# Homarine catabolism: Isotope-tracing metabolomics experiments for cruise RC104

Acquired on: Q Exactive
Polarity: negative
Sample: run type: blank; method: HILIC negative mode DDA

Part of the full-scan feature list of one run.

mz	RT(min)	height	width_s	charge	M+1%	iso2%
94.0285	2.05	1.5e4	20	-	-	-
61.0032	2.05	1.5e4	20	-	-	-
173.0824	2.05	1.4e4	20	-	-	-
110.0234	2.05	1.4e4	13	-	-	-
76.9900	2.05	1.2e4	12	-	-	-
169.0131	2.05	1.1e4	12	-	-	-
211.2789	2.08	4.5e4	7	-	-	-
180.0326	2.08	3.7e4	19	-	-	-
179.0374	2.08	3.6e4	11	-	-	-
138.0185	2.08	3.2e4	26	-	-	-
171.0667	2.08	2.2e4	19	-	-	-
198.0779	2.08	1.1e4	17	-	-	-
61.0139	2.10	1.9e4	87	-	-	-
514.3234	2.12	2.6e4	23	-	-	-
149.0597	2.12	2.3e4	50	-	-	-
125.0344	2.12	2.1e4	14	-	-	-
129.0545	2.12	2.0e4	30	-	-	-
108.0192	2.12	1.9e4	18	-	-	-
209.0072	2.12	1.8e4	23	-	-	-
215.0918	2.12	1.7e4	19	-	-	-
183.1017	2.12	1.5e4	25	-	-	-
175.0615	2.12	1.5e4	12	-	-	-
94.9125	2.12	1.4e4	20	-	-	-
111.0438	2.12	1.2e4	43	-	-	-
223.0605	2.15	1.8e4	18	-	-	-
213.0547	2.15	1.3e4	23	-	-	-
128.0341	2.15	1.2e4	24	-	-	-
118.9257	2.15	1.2e4	7	-	-	-
61.0172	2.17	6.6e4	4	-	-	-
401.2399	2.17	1.9e4	20	-	-	-
107.0489	2.17	1.4e4	56	-	-	-
305.1237	2.19	6.2e4	13	1	14	-
90.9699	2.19	3.8e4	9	-	-	-
211.9117	2.19	3.7e4	15	-	-	-
373.0804	2.19	1.5e4	15	-	-	-
189.0765	2.19	1.1e4	11	-	-	-
215.0552	2.21	3.5e4	19	-	-	-
133.0507	2.21	3.0e4	8	-	-	-
212.0261	2.21	2.1e4	13	-	-	-
215.0819	2.21	1.7e4	31	-	-	-
338.2445	2.21	1.6e4	24	-	-	-
403.1603	2.21	1.1e4	22	-	-	-
120.0078	2.24	2.8e4	12	-	-	-
241.0712	2.24	2.4e4	22	-	-	-
211.2783	2.26	4.3e4	12	-	-	-
261.0975	2.26	1.8e4	13	-	-	-
163.0390	2.26	1.5e4	27	-	-	-
74.9894	2.28	5.4e4	17	-	-	-
93.0000	2.28	4.6e4	16	-	-	-
172.0144	2.28	3.9e4	16	-	-	-
155.0338	2.28	1.1e4	27	-	-	-
93.0175	2.30	4.1e4	12	-	-	-
173.0069	2.30	3.0e4	12	-	-	-
61.0185	2.30	2.2e4	12	-	-	-
133.0283	2.30	1.5e4	8	-	-	-
131.0701	2.32	4.4e4	12	-	-	-
363.1292	2.32	4.1e4	9	-	-	-
291.1083	2.32	3.6e4	9	-	-	-
135.0551	2.32	1.5e4	17	-	-	-
474.2849	2.32	1.2e4	16	-	-	-
245.1024	2.35	5.7e4	8	-	-	-
213.0428	2.35	3.8e4	17	-	-	-
157.0859	2.35	3.1e4	17	-	-	-
217.0707	2.35	3.1e4	7	-	-	-
269.0663	2.35	2.2e4	11	-	-	-
173.0816	2.35	2.1e4	19	-	-	-
135.0439	2.35	2.1e4	12	-	-	-
125.0595	2.35	1.8e4	20	-	-	-
169.0859	2.35	1.4e4	35	-	-	-
351.1292	2.37	7.1e4	7	-	-	-
193.1073	2.37	4.5e4	19	-	-	-
171.0651	2.37	3.9e4	5	-	-	-
238.1273	2.37	3.8e4	8	-	-	-
105.0544	2.37	3.2e4	20	-	-	-
212.1319	2.37	3.0e4	11	-	-	-
185.0446	2.37	2.7e4	17	-	-	-
185.0811	2.37	2.5e4	9	-	-	-
243.0869	2.37	2.4e4	9	-	-	-
97.0282	2.37	1.6e4	9	-	-	-
183.0654	2.37	1.5e4	8	-	-	-
167.0340	2.37	1.4e4	10	-	-	-
115.0052	2.37	1.1e4	10	-	-	-
127.0388	2.37	1.0e4	6	-	-	-
92.0202	2.39	5.4e4	19	-	-	-
187.0602	2.39	5.0e4	11	-	-	-
201.0760	2.39	4.6e4	7	-	-	-
179.0340	2.39	4.3e4	7	-	-	-
259.0819	2.39	3.9e4	8	-	-	-
321.1186	2.39	3.8e4	7	-	-	-
143.0702	2.39	3.2e4	11	-	-	-
137.0232	2.39	3.2e4	7	-	-	-
159.1016	2.39	2.8e4	7	-	-	-
227.0554	2.39	2.7e4	5	-	-	-
169.0495	2.39	2.6e4	10	-	-	-
125.8990	2.39	2.4e4	61	-	-	-
229.0711	2.39	2.0e4	9	-	-	-
161.0446	2.39	2.0e4	8	-	-	-
231.0869	2.39	2.0e4	8	-	-	-
195.0291	2.39	1.8e4	10	-	-	-
127.0752	2.39	1.7e4	10	-	-	-
